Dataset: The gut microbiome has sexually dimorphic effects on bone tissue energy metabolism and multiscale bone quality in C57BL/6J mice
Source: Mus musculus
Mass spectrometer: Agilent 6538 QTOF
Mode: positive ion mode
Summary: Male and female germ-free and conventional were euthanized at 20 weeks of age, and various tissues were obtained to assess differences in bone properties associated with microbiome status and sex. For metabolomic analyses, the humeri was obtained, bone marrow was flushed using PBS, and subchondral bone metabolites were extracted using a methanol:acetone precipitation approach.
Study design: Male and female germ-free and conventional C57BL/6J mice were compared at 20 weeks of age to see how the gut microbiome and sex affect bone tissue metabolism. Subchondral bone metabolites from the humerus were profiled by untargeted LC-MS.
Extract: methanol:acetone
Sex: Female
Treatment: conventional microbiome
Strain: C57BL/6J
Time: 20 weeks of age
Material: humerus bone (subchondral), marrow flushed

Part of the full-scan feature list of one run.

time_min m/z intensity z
22.80 625.854 2.8e3 -
22.80 134.016 2.6e3 -
22.82 478.838 3.2e3 -
22.82 752.785 2.5e3 -
22.82 845.788 2.5e3 -
22.84 135.102 3.5e3 -
22.84 106.062 3.3e3 -
22.87 693.843 2.4e3 -
22.89 404.912 6.3e3 -
22.91 122.160 3.7e3 -
22.91 394.876 2.5e3 -
22.91 709.810 2.5e3 -
22.93 614.810 3.7e3 -
22.93 462.862 2.8e3 -
22.96 336.918 9.2e3 -
22.96 684.795 2.8e3 -
22.98 750.783 4.5e3 -
22.98 107.070 4.2e3 -
22.98 447.894 3.7e3 -
22.98 666.822 3.6e3 -
22.98 124.191 2.6e3 -
22.98 1090.715 2.3e3 -
23.00 305.154 6.7e3 -
23.00 777.799 2.7e3 -
23.02 104.954 3.7e3 -
23.02 818.770 3.6e3 -
23.02 530.847 3.3e3 -
23.05 404.905 7.0e3 -
23.05 718.845 2.2e3 -
23.07 410.847 3.5e3 -
23.07 886.759 3.1e3 -
23.07 651.855 2.7e3 -
23.11 583.873 2.4e3 -
23.16 870.785 3.7e3 -
23.16 802.797 3.1e3 -
23.16 1168.733 3.1e3 -
23.16 124.202 2.4e3 -
23.18 352.890 9.5e3 -
23.21 124.160 4.0e3 -
23.21 558.852 3.8e3 -
23.21 938.772 3.4e3 -
23.21 761.820 2.5e3 -
23.23 786.826 2.8e3 -
23.23 1304.705 2.2e3 -
23.25 447.901 3.2e3 -
23.25 1090.713 2.3e3 -
23.27 734.812 2.8e3 -
23.32 422.875 4.6e3 -
23.32 490.861 3.2e3 -
23.32 954.745 2.9e3 -
23.32 295.087 2.7e3 -
23.32 897.796 2.1e3 -
23.34 162.992 4.7e3 -
23.34 990.783 2.5e3 -
23.36 175.030 3.2e3 -
23.39 1022.729 2.3e3 -
23.43 540.887 8.8e3 -
23.43 139.100 7.0e3 -
23.50 135.102 3.9e3 -
23.50 1006.758 3.0e3 -
23.50 124.183 2.7e3 -
23.50 227.037 2.3e3 -
23.52 626.838 3.9e3 -
23.52 167.152 2.7e3 -
23.55 354.886 3.2e3 -
23.57 104.958 4.8e3 -
23.59 762.809 4.7e3 -
23.59 146.978 3.4e3 -
23.59 898.785 3.4e3 -
23.59 635.874 3.2e3 -
23.59 1127.764 2.5e3 -
23.59 786.826 2.5e3 -
23.66 540.878 1.0e4 -
23.66 1034.759 3.0e3 -
23.66 991.792 2.9e3 -
23.68 828.802 9.8e3 -
23.68 896.784 8.4e3 -
23.68 404.912 7.2e3 -
23.68 1236.719 3.9e3 -
23.68 651.855 2.7e3 -
23.68 295.147 2.6e3 -
23.68 1059.778 2.4e3 -
23.71 1152.764 2.9e3 -
23.71 1102.745 2.7e3 -
23.73 676.854 9.8e3 -
23.73 744.839 8.7e3 -
23.73 830.796 3.7e3 -
23.75 167.152 3.8e3 -
23.75 922.800 3.0e3 -
23.77 1168.734 4.5e3 -
23.77 1382.720 3.4e3 -
23.77 1074.746 3.0e3 -
23.77 975.803 3.0e3 -
23.77 872.820 2.8e3 -
23.77 1450.708 2.6e3 -
23.80 964.773 7.4e3 -
23.80 812.830 5.1e3 -
23.80 124.163 3.9e3 -
23.80 990.786 3.4e3 -
23.82 948.803 4.9e3 -
